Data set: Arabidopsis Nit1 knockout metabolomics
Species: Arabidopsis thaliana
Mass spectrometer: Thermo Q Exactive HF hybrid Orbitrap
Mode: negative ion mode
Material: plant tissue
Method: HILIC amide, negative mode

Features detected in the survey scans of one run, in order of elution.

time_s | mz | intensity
1 | 336.8589 | 1.7e6
1 | 180.8990 | 7.4e5
1 | 144.9423 | 4.7e5
1 | 170.8700 | 4.2e5
1 | 126.8799 | 2.9e5
1 | 172.8671 | 2.5e5
6 | 141.8670 | 4.1e5
8 | 141.8670 | 3.3e5
10 | 102.9476 | 4.5e5
12 | 101.0232 | 2.8e5
12 | 116.9274 | 2.8e5
12 | 89.0232 | 2.4e5
13 | 128.0343 | 1.9e6
14 | 101.0232 | 3.1e5
14 | 133.0132 | 2.8e5
14 | 92.9268 | 2.6e5
15 | 162.8382 | 2.0e6
18 | 89.0232 | 2.4e5
20 | 92.9268 | 2.8e5
21 | 101.0232 | 3.1e5
21 | 133.0132 | 3.0e5
24 | 162.8382 | 1.5e6
24 | 89.0232 | 2.6e5
26 | 92.9268 | 2.9e5
27 | 133.0132 | 3.4e5
28 | 101.0232 | 2.8e5
30 | 115.9196 | 6.3e5
31 | 92.9268 | 2.9e5
31 | 89.0232 | 2.5e5
32 | 101.9326 | 2.8e5
34 | 92.9268 | 2.7e5
34 | 144.9225 | 7.7e5
36 | 115.9196 | 8.4e5
37 | 92.9268 | 2.6e5
39 | 132.8668 | 3.9e5
39 | 101.0232 | 3.0e5
39 | 128.9585 | 2.6e5
40 | 144.9225 | 9.4e5
40 | 115.9196 | 8.6e5
41 | 101.9326 | 3.3e5
41 | 92.9268 | 2.7e5
43 | 116.9274 | 1.1e6
43 | 115.9196 | 9.1e5
43 | 169.8332 | 2.4e5
44 | 165.0197 | 5.9e5
44 | 237.0166 | 3.0e5
44 | 141.0196 | 1.9e6
45 | 118.0035 | 1.5e6
45 | 161.0096 | 1.2e6
45 | 239.0322 | 3.5e5
45 | 101.9325 | 3.5e5
46 | 146.9650 | 1.1e6
46 | 109.9984 | 9.7e5
46 | 144.9225 | 9.1e5
46 | 119.9459 | 5.8e5
46 | 116.0243 | 5.7e5
46 | 133.0132 | 3.3e5
46 | 162.9390 | 3.1e5
46 | 222.0419 | 2.9e5
46 | 101.0232 | 2.9e5
46 | 91.0119 | 2.8e5
46 | 101.9326 | 3.3e5
46 | 92.9268 | 3.0e5
47 | 144.0194 | 4.4e5
47 | 108.9854 | 3.3e5
47 | 61.9870 | 3.6e6
47 | 183.9260 | 3.5e5
47 | 117.0196 | 3.2e5
47 | 121.0032 | 2.7e5
48 | 94.0035 | 5.4e5
48 | 489.2781 | 4.0e5
48 | 118.0148 | 4.4e5
49 | 61.9870 | 3.4e6
49 | 132.0193 | 1.8e6
49 | 163.9473 | 2.2e6
49 | 115.9196 | 8.1e5
49 | 112.9981 | 5.3e5
50 | 92.9268 | 2.5e5
50 | 112.9847 | 4.3e5
51 | 128.0342 | 2.0e6
51 | 195.9197 | 4.3e5
51 | 168.0195 | 3.9e5
51 | 146.0350 | 2.5e5
51 | 239.0596 | 1.9e6
51 | 91.0208 | 3.1e5
51 | 240.0583 | 2.4e5
52 | 165.0400 | 1.7e6
52 | 313.0788 | 1.0e6
52 | 223.0281 | 4.7e5
52 | 221.9056 | 2.6e5
52 | 98.9546 | 2.4e5
53 | 93.0081 | 1.7e6
53 | 115.9196 | 8.0e5
54 | 144.9225 | 8.4e5
54 | 133.0132 | 2.9e5
55 | 65.0131 | 1.5e6
55 | 233.1546 | 2.6e5
55 | 109.9984 | 2.5e5
56 | 458.1033 | 5.6e5
56 | 116.0243 | 1.2e6
56 | 147.0303 | 2.7e5
56 | 115.0290 | 2.5e5
57 | 130.0400 | 2.3e6
57 | 118.0399 | 1.0e6
57 | 144.0557 | 6.6e5
57 | 140.0244 | 4.5e5
57 | 142.0401 | 4.5e5
57 | 101.9326 | 3.2e5
57 | 156.0558 | 2.6e5
57 | 128.0342 | 2.3e6
57 | 164.0457 | 2.2e6
57 | 197.8074 | 2.1e6
57 | 195.8104 | 1.6e6
57 | 239.0596 | 1.3e6
57 | 146.9650 | 7.9e5
57 | 353.9099 | 6.0e5
57 | 132.8668 | 5.8e5
57 | 119.9458 | 4.8e5
57 | 259.8163 | 4.0e5
57 | 239.1288 | 3.8e5
57 | 223.0281 | 3.4e5
57 | 153.8677 | 3.3e5
57 | 128.9585 | 2.6e5
58 | 100.9324 | 3.1e6
58 | 121.0396 | 2.9e6
58 | 107.0239 | 1.6e6
58 | 255.8223 | 1.2e6
58 | 257.8193 | 1.1e6
58 | 226.9962 | 2.9e5
58 | 92.9268 | 2.7e5
58 | 115.9196 | 6.9e5
58 | 417.0623 | 5.0e5
58 | 134.8936 | 2.9e5
58 | 89.0232 | 2.5e5
59 | 187.0507 | 1.3e6
59 | 169.0400 | 6.2e5
59 | 66.0084 | 1.9e6
59 | 120.0556 | 4.6e5
59 | 321.2107 | 3.9e5
59 | 119.9459 | 3.9e5
59 | 108.0192 | 3.2e5
60 | 152.0278 | 1.7e6
60 | 267.1240 | 6.0e5
60 | 68.0126 | 4.6e5
60 | 307.1951 | 4.3e5
60 | 211.0972 | 2.9e5
60 | 88.9690 | 2.5e5
60 | 135.9699 | 3.3e6
60 | 134.0349 | 1.0e6
60 | 239.0924 | 6.7e5
60 | 162.0407 | 4.9e5
60 | 148.0506 | 3.9e5
60 | 211.0244 | 2.6e5
60 | 146.0350 | 2.3e5
61 | 293.1795 | 2.0e6
61 | 136.0506 | 9.8e5
61 | 195.1021 | 7.2e5
61 | 106.0399 | 5.1e5
61 | 337.2057 | 4.3e5
61 | 204.0662 | 2.7e5
61 | 210.0083 | 8.5e5
61 | 268.9431 | 3.3e5
61 | 285.9332 | 2.5e5
61 | 181.0500 | 2.5e5
62 | 122.0348 | 2.2e6
62 | 95.0239 | 2.1e6
62 | 109.0396 | 2.0e6
62 | 138.0186 | 8.4e5
62 | 116.9274 | 7.4e5
62 | 279.1637 | 5.9e5
62 | 121.0283 | 5.8e5
62 | 120.0192 | 3.0e5
62 | 69.0081 | 2.9e5
62 | 80.0241 | 2.6e5
62 | 309.1744 | 1.3e6
62 | 98.0235 | 8.0e5
62 | 272.0059 | 5.8e5
62 | 155.8732 | 2.5e5
63 | 92.0242 | 7.2e5
63 | 178.8797 | 2.6e6
63 | 158.9240 | 2.4e6
63 | 285.8410 | 6.9e5
63 | 200.8806 | 6.6e5
63 | 158.9002 | 5.6e5
63 | 381.2320 | 3.7e5
63 | 201.8760 | 3.5e5
63 | 227.8654 | 3.4e5
63 | 160.9199 | 3.3e5
63 | 251.1323 | 2.6e5
63 | 119.0240 | 2.6e5
64 | 121.0284 | 2.3e6
64 | 138.9396 | 8.9e5
64 | 95.0239 | 6.4e5
64 | 154.9136 | 3.8e5
64 | 142.9523 | 3.5e5
64 | 155.9056 | 2.7e5
65 | 264.8300 | 1.5e6
65 | 206.8542 | 1.0e6
65 | 162.9816 | 8.6e5
65 | 118.9914 | 7.4e5
65 | 266.8268 | 6.6e5
65 | 68.0129 | 5.3e5
65 | 208.8508 | 3.4e5
65 | 186.9031 | 2.6e5
65 | 307.9222 | 1.2e6
65 | 241.8235 | 5.8e5
65 | 183.8477 | 5.4e5
65 | 353.2007 | 4.6e5
65 | 243.8204 | 4.2e5
65 | 185.8447 | 3.5e5
65 | 301.8350 | 2.4e5
66 | 299.0346 | 1.2e6
66 | 218.8170 | 3.8e5
66 | 278.8287 | 3.6e5
66 | 220.8139 | 3.4e5
66 | 182.0088 | 2.7e5
66 | 176.8742 | 2.6e5
66 | 339.2655 | 2.8e6
66 | 107.0239 | 1.4e6
66 | 162.8382 | 8.0e5
66 | 402.2613 | 6.7e5
66 | 375.2423 | 3.8e5
67 | 387.0517 | 4.9e5
67 | 119.9459 | 2.9e5
67 | 155.8732 | 2.7e5
67 | 101.0232 | 1.2e6
67 | 255.8223 | 9.5e5
67 | 160.8411 | 9.0e5
67 | 257.8193 | 9.0e5
67 | 115.9196 | 7.1e5
67 | 116.9274 | 7.0e5
67 | 133.0132 | 3.2e5
67 | 259.8163 | 2.9e5
67 | 164.8353 | 2.5e5
67 | 226.9962 | 2.5e5
67 | 213.0150 | 2.4e5
68 | 106.0399 | 4.3e5
68 | 132.8668 | 4.0e5
68 | 120.0556 | 3.0e5
68 | 397.2267 | 2.7e5
68 | 84.0076 | 3.6e5
68 | 92.0242 | 2.6e5
69 | 146.9957 | 5.7e5
69 | 174.0150 | 3.2e5
69 | 221.0816 | 2.4e5
70 | 173.0084 | 3.5e6
70 | 235.9967 | 3.5e6
70 | 117.0182 | 2.7e6
70 | 200.0196 | 1.9e6
70 | 72.9918 | 1.5e6
70 | 195.8104 | 1.2e6
70 | 162.9021 | 7.9e5
70 | 277.1447 | 6.2e5
70 | 164.8992 | 5.6e5
70 | 89.0232 | 4.3e5
70 | 119.9459 | 3.4e5
70 | 145.0133 | 3.3e5
70 | 154.9977 | 2.7e5
70 | 128.9585 | 2.4e5
70 | 103.0025 | 2.3e5
70 | 128.0342 | 2.3e6
70 | 197.8075 | 1.6e6
70 | 258.0443 | 7.7e5
70 | 99.0076 | 7.3e5
70 | 115.0026 | 6.6e5
70 | 116.9274 | 6.4e5
70 | 132.8668 | 4.3e5
70 | 149.9680 | 3.7e5
70 | 185.0813 | 3.3e5
70 | 140.0343 | 2.5e5
71 | 138.0186 | 3.1e6
71 | 122.0236 | 2.0e6
71 | 208.9693 | 1.0e6
71 | 419.0673 | 5.7e5
71 | 121.0284 | 3.6e5
71 | 129.0546 | 2.8e5
72 | 108.0192 | 1.2e6
72 | 187.8604 | 5.8e5
72 | 189.8574 | 3.6e5
72 | 186.0402 | 2.5e5
72 | 239.1288 | 6.9e5
72 | 414.0514 | 5.3e5
72 | 107.0239 | 4.2e5
72 | 173.1176 | 3.8e5
72 | 151.0391 | 3.5e5
72 | 153.0912 | 3.4e5
72 | 165.0661 | 2.6e5
73 | 270.2078 | 1.1e6
73 | 171.0655 | 4.0e5
73 | 327.9325 | 6.5e5
73 | 381.9433 | 2.9e5
73 | 226.8300 | 2.9e6
73 | 380.7143 | 2.7e6
73 | 276.7994 | 2.3e6
73 | 563.5541 | 1.4e6
73 | 337.7402 | 1.1e6
73 | 327.9068 | 1.1e6
73 | 438.6496 | 9.1e5
73 | 462.0062 | 8.8e5
73 | 531.6295 | 7.8e5
73 | 292.7735 | 7.6e5
73 | 245.8041 | 6.4e5
73 | 253.8096 | 6.0e5
73 | 255.8331 | 4.6e5
73 | 371.8726 | 3.7e5
73 | 472.8456 | 3.6e5
73 | 440.6452 | 3.5e5
73 | 126.5113 | 3.3e5
73 | 227.8302 | 3.0e5
73 | 229.8336 | 3.0e5
73 | 318.9322 | 3.0e5
73 | 127.2979 | 2.9e5
73 | 313.8386 | 2.6e5
73 | 296.9533 | 2.5e5
73 | 448.6504 | 2.4e5
74 | 316.7392 | 2.2e6
74 | 344.7135 | 1.6e6
74 | 318.7374 | 1.0e6
74 | 471.6181 | 8.8e5
74 | 254.9161 | 7.9e5
74 | 198.0039 | 7.8e5
74 | 439.6938 | 5.2e5
74 | 346.7106 | 4.0e5
74 | 473.6154 | 3.2e5
74 | 101.0232 | 1.3e6
74 | 252.7777 | 7.2e5
74 | 213.9634 | 6.3e5
74 | 379.6825 | 4.9e5
74 | 347.7580 | 4.6e5
74 | 381.6795 | 3.4e5
74 | 349.7549 | 3.1e5
74 | 398.9585 | 2.7e5
74 | 153.8677 | 2.5e5
75 | 293.0703 | 1.8e6
75 | 167.0375 | 9.0e5
75 | 171.0655 | 8.9e5
75 | 255.8222 | 6.3e5
75 | 257.8192 | 5.6e5
75 | 287.7467 | 4.5e5
75 | 289.7438 | 4.1e5
75 | 101.0232 | 1.9e6
75 | 251.0959 | 4.1e5
76 | 177.0397 | 1.1e6
76 | 212.9104 | 5.3e5
76 | 187.0242 | 3.0e5
76 | 299.9192 | 2.8e5
76 | 131.0339 | 2.7e5
76 | 215.0194 | 1.2e6
76 | 261.0253 | 5.5e5
77 | 495.0762 | 2.0e6
77 | 185.0350 | 1.2e6
77 | 508.9954 | 8.0e5
77 | 208.9214 | 5.4e5
77 | 291.0911 | 5.0e5
77 | 127.0390 | 4.8e5
77 | 115.0389 | 4.2e5
77 | 819.5284 | 3.8e5
77 | 128.0342 | 2.4e6
77 | 444.0787 | 2.2e6
77 | 100.9324 | 2.2e6
77 | 236.0047 | 2.0e6
77 | 197.8074 | 2.0e6
77 | 129.0182 | 1.8e6
77 | 195.8103 | 1.4e6
77 | 133.9907 | 1.2e6
77 | 210.9825 | 1.2e6
77 | 139.0390 | 1.1e6
77 | 278.1530 | 8.3e5
77 | 215.1285 | 7.7e5
77 | 300.9217 | 7.5e5
77 | 173.0084 | 7.4e5
77 | 169.0499 | 6.2e5
77 | 99.0075 | 5.1e5
77 | 427.0884 | 5.0e5
77 | 198.0403 | 4.9e5
77 | 111.0076 | 4.5e5
77 | 60.5437 | 4.4e5
77 | 321.0617 | 3.8e5
77 | 310.1641 | 3.7e5
77 | 193.0500 | 3.3e5
77 | 224.8032 | 3.2e5
77 | 326.1378 | 2.8e5
77 | 319.1205 | 2.8e5
77 | 85.0282 | 2.7e5
77 | 125.0597 | 2.7e5
77 | 363.0722 | 2.6e5
77 | 280.1502 | 2.6e5
77 | 60.5447 | 2.6e5
77 | 265.0753 | 2.5e5
77 | 153.8676 | 2.3e5
77 | 91.0024 | 1.8e6
77 | 791.4970 | 1.5e6
77 | 132.8668 | 4.5e5
77 | 151.0391 | 3.0e5
77 | 781.4682 | 2.7e5
78 | 122.0349 | 8.7e5
78 | 229.0352 | 5.1e5
78 | 279.1239 | 2.6e5
78 | 265.0123 | 2.4e5
78 | 180.0152 | 5.2e5
